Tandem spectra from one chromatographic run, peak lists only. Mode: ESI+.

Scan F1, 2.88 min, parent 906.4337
529.2667,1000 / 302.1086,642 / 284.1350,594 / 246.1401,590 / 159.0882,490 / 171.1466,468 / 412.1887,422 / 256.1390,323 / 228.1304,315 / 530.2727,304 / 229.1150,251 / 199.1404,237 / 315.1478,206 / 415.1911,205

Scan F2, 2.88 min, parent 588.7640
157.1303,1000 / 245.1823,993 / 361.1488,914 / 132.0999,808 / 434.1458,755 / 256.1243,629 / 201.1210,602 / 290.1133,572 / 185.1252,560 / 227.1727,504 / 287.0947,476 / 159.0887,438 / 229.1143,409 / 199.1798,382

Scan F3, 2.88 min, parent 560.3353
187.1047,1000 / 233.1606,426 / 120.0792,333 / 261.1561,266 / 188.1073,119 / 300.1855,112 / 234.1644,96 / 159.0882,90 / 262.1587,89 / 229.1510,86 / 136.0716,67 / 187.1371,60 / 121.0829,58 / 227.1732,53

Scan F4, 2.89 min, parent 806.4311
300.1508,1000 / 247.1400,256 / 203.0992,183 / 301.1531,157 / 360.2218,156 / 447.2159,110 / 219.1449,91 / 245.1240,49 / 361.2226,49 / 248.1428,47 / 806.4280,41 / 507.2840,40 / 344.1910,38 / 229.1516,36

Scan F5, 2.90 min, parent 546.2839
159.0895,1000 / 301.1505,316 / 185.1257,310 / 157.1314,241 / 274.1147,233 / 318.1759,141 / 265.1503,133 / 120.0787,127 / 132.0785,122 / 160.0926,116 / 219.1459,106 / 302.1077,104 / 284.1921,92 / 144.0784,89

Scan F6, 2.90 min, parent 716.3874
229.1510,1000 / 470.2322,598 / 488.2420,479 / 323.1663,438 / 376.2169,425 / 224.0993,416 / 460.2471,391 / 242.1103,353 / 313.1815,303 / 295.1709,294 / 716.3860,285 / 371.1661,258 / 442.2358,235 / 341.1779,192

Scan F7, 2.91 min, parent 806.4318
300.1506,1000 / 247.1413,261 / 203.0997,191 / 301.1544,177 / 360.2232,133 / 229.1514,108 / 219.1460,78 / 383.2247,75 / 447.2185,67 / 248.1431,65 / 806.4289,51 / 245.1250,49 / 604.3376,42 / 361.2259,40

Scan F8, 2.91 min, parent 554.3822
229.1513,1000 / 136.0741,906 / 233.1616,699 / 227.1721,654 / 199.1773,527 / 295.1594,464 / 120.0788,461 / 261.1562,217 / 230.1557,181 / 200.1789,148 / 215.1366,147 / 249.1567,115 / 137.0742,99 / 234.1639,99

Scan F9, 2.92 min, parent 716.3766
229.1476,1000 / 470.2263,375 / 376.2134,337 / 224.0961,325 / 242.1066,319 / 460.2409,316 / 313.1758,232 / 295.1670,219 / 371.1601,219 / 488.2360,211 / 716.3766,198 / 323.1620,191 / 120.0774,180 / 341.1733,156

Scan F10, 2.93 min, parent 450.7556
187.1022,1000 / 142.0817,322 / 159.0859,211 / 239.1424,204 / 301.1467,141 / 127.0826,133 / 185.1586,130 / 369.2487,110 / 120.0769,102 / 298.1571,99 / 215.0945,97 / 344.1624,86 / 188.1046,69 / 130.0603,66

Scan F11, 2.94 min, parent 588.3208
173.1240,1000 / 120.0778,599 / 129.0982,292 / 245.1208,269 / 229.1466,237 / 227.0956,234 / 217.1272,228 / 279.1629,200 / 201.1191,198 / 199.1019,195 / 174.1272,180 / 468.2010,173 / 132.0975,165 / 243.1305,165

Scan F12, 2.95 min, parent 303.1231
180.0959,1000 / 258.1031,303 / 124.0707,213 / 257.1193,210 / 229.1254,188 / 164.0642,177 / 181.0982,173 / 120.0774,162 / 138.0855,133 / 130.0615,119 / 121.0846,114 / 241.0881,100 / 285.1126,95 / 227.1068,94

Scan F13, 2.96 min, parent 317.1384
148.0705,1000 / 194.0742,702 / 166.0800,691 / 176.0642,350 / 134.0557,260 / 256.0882,136 / 299.1296,124 / 149.0744,118 / 227.1084,112 / 136.0698,103 / 228.0923,100 / 106.0615,96 / 195.0783,86 / 214.0792,70

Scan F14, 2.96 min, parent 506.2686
120.0765,1000 / 245.1198,365 / 217.1264,249 / 129.0983,243 / 279.1604,177 / 159.0853,158 / 226.1092,154 / 344.1813,138 / 217.0898,102 / 262.1087,101 / 132.0979,94 / 280.1605,82 / 345.1837,80 / 121.0793,77

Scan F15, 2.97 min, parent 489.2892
229.1468,1000 / 120.0772,894 / 215.1302,439 / 233.1564,328 / 217.1291,233 / 230.1500,218 / 263.1265,215 / 279.1620,206 / 110.0661,183 / 261.1479,181 / 159.0874,179 / 197.1263,166 / 185.1584,163 / 299.1183,154

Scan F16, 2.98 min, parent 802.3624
529.2598,1000 / 284.1304,560 / 412.1841,419 / 530.2618,333 / 246.1360,292 / 256.1362,285 / 274.1094,204 / 228.1264,137 / 229.1110,128 / 413.1857,115 / 315.1346,90 / 371.1584,86 / 285.1325,81 / 802.3618,80

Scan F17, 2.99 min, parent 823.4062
228.1265,1000 / 375.1897,910 / 215.1315,879 / 200.1325,791 / 609.2812,484 / 250.1103,362 / 302.1599,355 / 120.0770,354 / 278.1045,329 / 382.1631,284 / 522.2538,233 / 295.1346,232 / 376.1914,215 / 391.1845,137

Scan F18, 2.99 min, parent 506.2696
159.0863,1000 / 202.0751,319 / 136.0714,316 / 120.0767,287 / 250.1098,256 / 130.0607,242 / 301.1433,228 / 283.1299,190 / 274.1099,175 / 132.0758,158 / 160.0882,140 / 187.0799,140 / 320.1160,130 / 302.1038,129

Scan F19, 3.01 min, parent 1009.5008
464.2145,1000 / 301.1506,980 / 436.2186,819 / 577.2997,691 / 1009.5034,632 / 692.3222,574 / 283.1418,380 / 365.1461,360 / 506.2249,338 / 250.1192,335 / 878.4059,299 / 549.3032,291 / 465.2166,289 / 318.1794,270

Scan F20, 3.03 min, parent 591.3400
343.1803,1000 / 344.1813,590 / 591.3388,214 / 466.2491,117 / 467.2563,100 / 589.3223,84 / 345.1830,75 / 464.2333,42 / 465.2396,40 / 343.7844,35 / 468.2598,29

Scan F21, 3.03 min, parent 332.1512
245.1166,1000 / 288.1596,757 / 332.1508,686 / 314.1408,613 / 204.0769,397 / 231.0643,361 / 241.1048,344 / 255.1212,331 / 205.0834,303 / 283.1167,262 / 231.1001,251 / 203.0685,239 / 246.1195,201 / 268.1523,201

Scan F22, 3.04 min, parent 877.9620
529.2932,1000 / 284.1487,952 / 412.2106,813 / 798.4244,782 / 256.1507,730 / 530.2923,607 / 246.1548,563 / 428.2045,456 / 286.1437,447 / 159.0961,442 / 229.1217,386 / 125.0751,381 / 228.1419,376 / 629.3244,357

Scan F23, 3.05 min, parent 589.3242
343.1797,1000 / 344.1806,822 / 589.3219,274 / 464.2323,260 / 465.2388,253 / 466.2463,140 / 467.2541,109 / 345.1821,94 / 587.3046,79 / 343.7859,61 / 164.0757,27 / 468.2585,26 / 392.2078,20

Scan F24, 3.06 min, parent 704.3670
249.1665,1000 / 136.0796,911 / 277.1616,512 / 159.0962,290 / 278.1245,280 / 317.1225,224 / 391.2067,207 / 384.2150,196 / 250.1706,187 / 284.1484,187 / 256.1530,186 / 148.0641,180 / 617.2917,145 / 401.2440,141

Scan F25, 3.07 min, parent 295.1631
124.0794,1000 / 211.1289,930 / 285.1676,707 / 164.0752,612 / 136.0805,562 / 122.0640,468 / 125.0860,433 / 283.1521,367 / 212.1341,359 / 225.1447,349 / 269.1369,321 / 123.0708,299 / 108.0475,287 / 224.1365,270

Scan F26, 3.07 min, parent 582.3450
343.1752,1000 / 464.2299,259 / 318.1893,212 / 205.1027,190 / 177.1062,153 / 120.0841,117 / 465.2373,94 / 166.0947,88 / 185.1695,77 / 344.1803,66 / 299.1476,61 / 265.1603,60 / 297.1317,58 / 167.0927,43

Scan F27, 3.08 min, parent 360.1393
342.1283,1000 / 360.1391,850 / 243.0591,267 / 230.0524,173 / 343.1309,138 / 231.0577,133 / 272.0847,68 / 300.0827,57 / 301.0885,52 / 281.0813,50 / 273.0939,48 / 244.0632,42 / 248.0620,40 / 215.0272,33

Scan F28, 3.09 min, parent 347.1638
255.1151,1000 / 227.1200,225 / 256.1188,204 / 297.1264,155 / 269.1320,125 / 242.1084,118 / 243.1145,99 / 201.1055,80 / 210.0961,78 / 257.1292,70 / 130.0673,62 / 241.0974,62 / 187.0921,58 / 238.0876,58

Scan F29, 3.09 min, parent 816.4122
543.2973,1000 / 412.2016,442 / 284.1423,432 / 544.2998,337 / 256.1456,247 / 274.1208,243 / 242.1528,180 / 243.1381,178 / 260.1629,178 / 246.1265,166 / 159.0930,149 / 125.0710,134 / 413.2041,115 / 229.1569,103

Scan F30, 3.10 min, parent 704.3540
136.0769,1000 / 249.1628,668 / 277.1574,544 / 159.0929,496 / 284.1390,397 / 278.1199,321 / 334.1447,319 / 288.1554,313 / 644.0217,288 / 132.0817,277 / 287.1394,264 / 391.2043,241 / 566.2720,232 / 317.1152,224

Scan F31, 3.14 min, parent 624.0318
622.0291,1000 / 540.0043,106 / 477.9884,52 / 558.0151,37 / 393.9693,35 / 475.9919,29 / 413.9759,23 / 455.9875,22 / 415.9717,21

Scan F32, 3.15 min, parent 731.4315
263.1395,1000 / 227.1753,656 / 356.2182,574 / 264.1389,484 / 199.1812,473 / 129.1033,409 / 469.2974,329 / 136.0741,266 / 110.0710,226 / 357.2222,216 / 225.1325,168 / 328.2212,159 / 285.1208,156 / 485.1346,155

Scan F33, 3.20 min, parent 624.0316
622.0291,1000 / 540.0049,118 / 477.9885,42 / 558.0139,35 / 475.9908,29 / 393.9697,28 / 455.9858,25 / 624.0322,20

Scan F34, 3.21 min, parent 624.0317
622.0289,1000 / 540.0049,132 / 477.9877,52 / 558.0157,41 / 393.9697,30 / 475.9922,28 / 413.9743,25 / 455.9867,24 / 415.9713,21

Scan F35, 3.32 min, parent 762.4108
415.2326,1000 / 256.1437,617 / 284.1377,594 / 185.1275,353 / 416.2402,345 / 235.1086,333 / 318.1811,276 / 285.1414,197 / 301.1563,188 / 529.3158,159 / 120.0796,151 / 319.1864,150 / 207.1099,145 / 125.0700,136

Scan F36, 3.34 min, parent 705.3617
458.2057,1000 / 187.1076,998 / 159.0919,809 / 193.1079,418 / 269.1054,410 / 120.0805,358 / 455.1827,358 / 365.1896,304 / 459.2085,302 / 130.0660,247 / 241.1093,245 / 229.1561,222 / 243.1140,208 / 129.0991,204

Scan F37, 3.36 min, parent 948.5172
415.2336,1000 / 284.1381,504 / 416.2371,304 / 631.3314,238 / 506.3002,236 / 948.5052,178 / 318.1799,175 / 256.1443,171 / 301.1513,169 / 435.2285,165 / 534.2900,165 / 421.2045,164 / 304.1223,163 / 322.1394,154

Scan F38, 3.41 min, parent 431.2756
431.2733,1000 / 309.1214,356 / 414.1477,321 / 429.2621,295 / 144.0437,214 / 291.1150,192 / 125.0811,190 / 249.1005,151 / 192.0667,141 / 120.0805,139 / 234.8752,139 / 130.0628,136 / 239.1871,136 / 166.0919,129

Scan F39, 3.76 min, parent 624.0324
622.0283,1000 / 540.0058,118 / 477.9888,50 / 558.0153,43 / 455.9850,34 / 393.9698,27 / 475.9920,25 / 415.9707,25 / 413.9763,23 / 624.0313,20

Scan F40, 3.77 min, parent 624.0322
622.0288,1000 / 540.0049,125 / 477.9874,54 / 558.0147,42 / 475.9922,32 / 455.9857,27 / 393.9696,26 / 624.0312,22 / 541.0076,21

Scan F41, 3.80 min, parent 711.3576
253.1283,1000 / 156.0771,680 / 235.1150,548 / 344.1806,534 / 215.1387,526 / 187.1446,521 / 259.0931,511 / 666.3119,511 / 120.0802,448 / 136.0739,405 / 473.2218,401 / 567.2468,399 / 367.1698,379 / 185.1631,352

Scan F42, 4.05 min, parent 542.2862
162.1119,1000 / 483.2103,184 / 163.1157,107 / 337.2515,87 / 360.6673,77 / 381.1828,76 / 170.0282,74 / 339.1676,74 / 523.0929,73 / 344.1417,72 / 507.3168,72 / 136.0763,70 / 119.0879,69 / 147.1185,69

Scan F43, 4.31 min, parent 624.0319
622.0289,1000 / 540.0049,117 / 477.9874,50 / 558.0142,37 / 455.9858,28 / 475.9928,24 / 393.9690,23 / 624.0336,20

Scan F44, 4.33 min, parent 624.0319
622.0287,1000 / 540.0040,109 / 477.9881,45 / 558.0166,37 / 393.9693,27 / 455.9835,25 / 475.9922,24 / 624.0309,23 / 413.9734,20

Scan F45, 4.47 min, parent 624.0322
622.0289,1000 / 540.0051,116 / 477.9882,43 / 558.0142,41 / 393.9696,30 / 475.9920,27 / 455.9858,24 / 413.9748,23 / 624.0330,21 / 415.9703,20

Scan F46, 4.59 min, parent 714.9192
215.1362,1000 / 201.1224,329 / 437.1934,278 / 173.1292,270 / 216.1423,254 / 229.1198,225 / 154.8062,185 / 342.2010,162 / 387.1848,160 / 515.2844,160 / 437.2493,156 / 178.0664,152 / 233.1763,150 / 430.2366,150

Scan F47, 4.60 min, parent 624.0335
622.0292,1000 / 540.0053,125 / 477.9882,45 / 393.9703,36 / 558.0152,32 / 475.9926,28 / 624.0335,24 / 331.9519,24 / 455.9860,23 / 415.9714,21

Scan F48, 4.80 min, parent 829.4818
437.1925,1000 / 438.1957,384 / 439.2008,174 / 421.1729,43 / 369.1918,37 / 692.7508,35 / 173.1243,32 / 349.1748,32 / 798.4256,32 / 479.2012,31 / 201.1711,31 / 549.2991,30 / 247.0686,29 / 251.1282,29

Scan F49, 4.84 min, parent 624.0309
622.0295,1000 / 540.0053,114 / 477.9886,48 / 558.0152,40 / 393.9698,27 / 475.9926,24 / 413.9765,24 / 624.0310,22 / 455.9857,21

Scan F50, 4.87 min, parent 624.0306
622.0287,1000 / 540.0053,122 / 477.9884,57 / 558.0154,37 / 393.9687,27 / 475.9923,25 / 624.0312,25 / 455.9861,24 / 413.9751,21

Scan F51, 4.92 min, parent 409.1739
409.1736,1000 / 229.1047,73 / 96.0905,59 / 190.0847,58 / 128.1408,56 / 225.1326,55 / 344.9200,55 / 199.1260,54 / 240.0887,53 / 272.1745,53 / 289.8933,53 / 326.0695,50 / 369.1612,50 / 187.1827,50

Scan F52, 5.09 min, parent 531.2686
119.0846,1000 / 133.0630,234 / 263.1243,151 / 120.0870,138 / 135.0782,106 / 117.0680,46 / 118.0850,44 / 111.0426,35 / 134.0644,32 / 157.0993,32 / 107.0846,31 / 104.0622,27 / 129.0526,25 / 264.1312,23

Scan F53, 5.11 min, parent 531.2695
119.0847,1000 / 133.0636,245 / 263.1257,164 / 120.0884,103 / 135.0779,81 / 117.0680,71 / 118.0837,57 / 107.0838,39 / 129.0546,33 / 104.0600,32 / 157.0997,28 / 111.0421,26 / 146.1019,25 / 177.0923,25

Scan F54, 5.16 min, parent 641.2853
300.1120,1000 / 233.0757,906 / 119.0846,540 / 166.0395,504 / 367.1475,389 / 175.0437,352 / 434.1844,283 / 437.1921,245 / 434.6900,222 / 236.0889,205 / 453.1568,175 / 242.0790,142 / 368.1457,129 / 153.0316,126

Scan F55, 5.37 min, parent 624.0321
622.0291,1000 / 540.0048,124 / 477.9893,45 / 393.9698,38 / 558.0156,37 / 475.9918,30 / 455.9870,29 / 331.9522,27 / 413.9765,24 / 624.0331,20

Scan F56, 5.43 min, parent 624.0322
622.0287,1000 / 540.0051,121 / 477.9888,46 / 558.0156,41 / 393.9708,34 / 475.9930,33 / 455.9850,29 / 415.9707,24 / 413.9748,24 / 624.0314,21 / 331.9536,20

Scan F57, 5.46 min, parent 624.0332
622.0286,1000 / 540.0049,114 / 477.9883,49 / 558.0150,41 / 393.9697,26 / 455.9851,23 / 475.9917,22 / 541.0083,21 / 415.9710,20

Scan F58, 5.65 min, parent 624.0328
622.0291,1000 / 540.0054,128 / 477.9890,55 / 558.0157,46 / 455.9871,37 / 393.9697,32 / 475.9942,27 / 624.0314,23 / 415.9705,21 / 413.9760,21

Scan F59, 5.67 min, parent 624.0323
622.0286,1000 / 540.0044,107 / 477.9865,48 / 558.0148,38 / 393.9713,27 / 455.9851,25 / 624.0320,23 / 475.9919,23 / 541.0061,20

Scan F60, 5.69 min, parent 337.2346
337.2337,1000 / 247.1201,376 / 223.1316,276 / 257.1053,207 / 166.0663,157 / 229.1137,151 / 265.1292,151 / 173.0126,146 / 187.1446,144 / 211.1045,144 / 167.0231,140 / 183.1094,138 / 265.0465,136 / 331.2162,130

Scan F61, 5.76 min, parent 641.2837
233.0746,1000 / 166.0384,594 / 175.0427,470 / 300.1146,374 / 437.1860,217 / 438.1906,194 / 453.1495,164 / 119.0862,130 / 602.0332,128 / 469.1444,123 / 203.0181,120 / 235.0731,120 / 215.0254,117 / 335.0522,107

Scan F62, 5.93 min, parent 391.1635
391.1631,1000 / 372.1355,192 / 149.0219,176 / 267.1607,176 / 373.1374,173 / 327.1596,165 / 311.1650,160 / 347.1843,157 / 243.0948,149 / 225.0878,121 / 331.2695,118 / 115.9676,116 / 160.0434,116 / 307.1574,116

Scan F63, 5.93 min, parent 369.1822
313.1180,1000 / 175.0159,567 / 257.0581,332 / 227.0461,325 / 147.1175,211 / 129.0726,189 / 314.1342,148 / 228.8280,141 / 171.1197,137 / 175.1474,132 / 131.0894,129 / 270.9723,127 / 313.9460,127 / 231.0282,125

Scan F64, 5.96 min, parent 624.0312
622.0291,1000 / 540.0045,121 / 477.9885,48 / 558.0146,44 / 393.9706,33 / 455.9855,30 / 475.9921,28 / 413.9774,24 / 624.0303,24 / 415.9712,21

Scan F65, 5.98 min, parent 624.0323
622.0289,1000 / 540.0050,120 / 477.9886,50 / 558.0145,41 / 475.9922,34 / 624.0306,29 / 393.9695,26 / 455.9861,23 / 413.9759,23 / 541.0076,23

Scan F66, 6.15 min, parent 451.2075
451.2055,1000 / 313.2061,334 / 313.2740,163 / 341.2322,160 / 369.1450,153 / 331.2153,144 / 101.0835,140 / 157.0226,138 / 142.9438,127 / 310.1595,127 / 396.1460,127 / 363.0531,120 / 161.8895,115 / 287.1955,115

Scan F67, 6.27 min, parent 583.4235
329.2001,1000 / 311.1893,979 / 347.2086,705 / 293.1794,316 / 348.2104,290 / 330.2010,232 / 312.1918,223 / 442.4519,139 / 583.4174,127 / 295.2194,117 / 294.1764,110 / 349.2099,109 / 317.1968,99 / 327.1576,92

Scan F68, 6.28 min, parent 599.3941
327.1627,1000 / 309.1512,938 / 328.1638,417 / 599.3917,160 / 293.1777,157 / 308.1418,155 / 325.1584,147 / 345.1662,144 / 307.1367,139 / 421.1566,139 / 310.1543,132 / 243.1847,125 / 188.0049,122 / 295.7470,122

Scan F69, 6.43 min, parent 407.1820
407.1829,1000 / 349.0859,115 / 359.2404,111 / 136.9393,101 / 198.0370,95 / 173.1330,93 / 307.1841,93 / 328.1702,93 / 330.3946,90 / 189.1623,89 / 242.0608,89 / 293.2114,87 / 309.1460,86 / 174.8530,85

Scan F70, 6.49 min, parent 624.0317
622.0287,1000 / 540.0046,124 / 477.9870,57 / 558.0150,48 / 393.9699,35 / 455.9877,33 / 475.9923,30 / 413.9738,22 / 541.0071,21 / 331.9533,21 / 624.0314,20 / 351.9588,20

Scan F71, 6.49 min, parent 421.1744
421.1722,1000 / 419.1811,276 / 309.1484,205 / 317.1840,193 / 419.2718,173 / 295.1296,164 / 355.1990,156 / 419.3105,147 / 150.8840,140 / 331.2100,131 / 240.9887,125 / 335.2173,122 / 105.0343,120 / 310.1733,116

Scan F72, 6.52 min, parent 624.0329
622.0289,1000 / 540.0053,122 / 477.9888,54 / 558.0142,44 / 393.9705,31 / 475.9929,30 / 455.9869,24 / 624.0322,22

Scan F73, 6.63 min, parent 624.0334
622.0289,1000 / 540.0051,121 / 558.0142,47 / 477.9894,43 / 393.9697,32 / 455.9861,28 / 475.9926,26 / 624.0333,23 / 541.0078,21

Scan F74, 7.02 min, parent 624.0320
622.0292,1000 / 540.0047,128 / 558.0150,56 / 477.9885,54 / 393.9705,37 / 455.9849,34 / 475.9933,30 / 415.9704,30 / 624.0334,26 / 413.9760,25 / 541.0088,20

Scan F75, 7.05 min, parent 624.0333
622.0292,1000 / 540.0060,120 / 477.9883,51 / 558.0157,43 / 475.9930,39 / 393.9703,35 / 413.9763,29 / 455.9854,25 / 624.0316,23 / 415.9705,22

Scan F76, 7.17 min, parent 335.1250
291.1248,1000 / 271.0977,928 / 273.1147,913 / 309.1330,536 / 255.1019,532 / 253.0870,457 / 151.0203,375 / 155.0147,357 / 269.0839,338 / 335.1210,306 / 207.0814,301 / 199.0423,294 / 179.0525,277 / 205.0679,242

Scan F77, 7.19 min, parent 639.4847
275.1511,1000 / 239.1308,603 / 257.1425,542 / 293.1646,268 / 343.2160,243 / 457.3205,136 / 341.2108,132 / 240.1336,130 / 344.2181,130 / 439.3060,112 / 573.2189,111 / 275.1918,108 / 276.1586,100 / 361.1866,87

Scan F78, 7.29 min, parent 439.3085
275.1523,1000 / 257.1414,994 / 239.1298,375 / 276.1490,245 / 293.1621,230 / 201.1851,216 / 437.1930,201 / 292.6784,154 / 138.0619,147 / 227.0932,147 / 274.1258,147 / 271.1097,145 / 114.9594,143 / 182.0485,143

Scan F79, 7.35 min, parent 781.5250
781.5301,1000 / 301.1382,126 / 166.0893,69 / 485.2560,68 / 351.1721,62 / 481.0084,61 / 711.3842,61 / 779.4538,61 / 120.0812,60 / 341.2094,59 / 364.0649,58 / 489.3579,57 / 228.1068,56 / 663.1786,56

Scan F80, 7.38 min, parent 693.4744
693.4738,1000 / 419.1801,25 / 301.1425,21 / 433.0488,18 / 417.0262,17 / 325.2165,16 / 370.1241,16 / 158.9689,16 / 543.1435,16 / 314.0961,16 / 591.1571,16 / 391.2316,15 / 431.2967,15 / 423.6526,15

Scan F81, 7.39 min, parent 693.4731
693.4734,1000 / 301.1395,46 / 419.1798,24 / 553.5250,22 / 620.8720,22 / 145.1098,18 / 207.1065,18 / 690.5309,18 / 609.4098,17 / 184.0332,17 / 315.9483,16 / 649.4550,16 / 314.2053,15 / 295.1252,15

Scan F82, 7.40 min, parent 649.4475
649.4505,1000 / 279.0591,42 / 133.0861,35 / 253.1386,28 / 257.1423,25 / 351.1535,24 / 531.2573,24 / 381.1110,23 / 275.1173,22 / 373.1360,22 / 591.3167,22 / 178.1221,20 / 425.1801,20 / 234.9909,20

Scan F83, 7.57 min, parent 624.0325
622.0289,1000 / 540.0045,118 / 477.9886,63 / 558.0156,38 / 393.9707,37 / 475.9914,32 / 624.0332,29 / 455.9851,27 / 415.9723,21 / 541.0084,21

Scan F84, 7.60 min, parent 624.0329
622.0289,1000 / 540.0049,126 / 477.9879,57 / 558.0152,44 / 475.9927,37 / 455.9873,36 / 393.9705,32 / 415.9711,25 / 624.0336,24 / 413.9759,21 / 331.9548,20

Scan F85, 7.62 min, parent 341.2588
341.2581,1000 / 339.2128,132 / 285.1623,95 / 283.1543,91 / 265.1455,74 / 255.2190,67 / 252.7892,66 / 315.2255,62 / 133.0973,61 / 273.1375,61 / 303.1731,61 / 321.2062,59 / 107.0917,55 / 299.1696,52

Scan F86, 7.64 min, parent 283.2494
135.1098,1000 / 149.1254,821 / 107.0798,715 / 163.1391,657 / 121.0953,574 / 95.0814,507 / 109.0958,494 / 93.0656,365 / 97.0606,360 / 139.1048,333 / 153.1189,330 / 111.0756,287 / 247.2296,276 / 177.1549,245

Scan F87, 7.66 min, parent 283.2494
135.1087,1000 / 107.0795,814 / 121.0938,811 / 149.1235,536 / 93.0646,457 / 109.0951,383 / 163.1385,364 / 95.0802,342 / 97.0590,342 / 111.0746,320 / 139.1035,310 / 177.1522,275 / 153.1174,271 / 125.0886,241

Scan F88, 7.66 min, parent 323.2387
163.1377,1000 / 135.1088,987 / 107.0800,841 / 247.2279,811 / 149.1234,802 / 323.2353,740 / 265.2383,720 / 121.0933,650 / 125.0887,624 / 139.1042,529 / 109.0951,500 / 167.1334,458 / 177.1524,412 / 97.0963,407

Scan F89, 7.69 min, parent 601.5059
283.2481,1000 / 265.2385,922 / 247.2287,593 / 284.2508,202 / 266.2409,161 / 149.1242,153 / 163.1390,148 / 153.1189,147 / 135.1096,136 / 167.1337,131 / 139.1041,128 / 177.1540,122 / 181.1487,114 / 195.1635,111

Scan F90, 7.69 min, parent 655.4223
355.1734,1000 / 337.1636,869 / 356.1754,229 / 338.1659,173 / 353.1736,98 / 335.1545,87 / 655.4182,74 / 357.1749,66 / 373.1815,61 / 339.1647,51 / 354.1773,37 / 336.1582,34 / 374.1863,27 / 299.0973,25

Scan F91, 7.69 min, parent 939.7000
639.4512,1000 / 640.4531,367 / 357.2115,312 / 339.2015,167 / 375.2203,153 / 358.2137,77 / 641.4553,75 / 340.2039,31 / 376.2233,22

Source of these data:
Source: Homo sapiens
Acquired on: maXis
Preparation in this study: C18 reversed-phase LC-MS/MS, positive polarity, maXis instrument.
Material: stool
Clinical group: inflammatory bowel disease
Method: C18 LC-MS/MS, positive mode, maXis
Project: IBD Biobank Stool Samples - C18-LC-MS/MS Positive Polarity
Tags: Human, IBD, Stool
MassIVE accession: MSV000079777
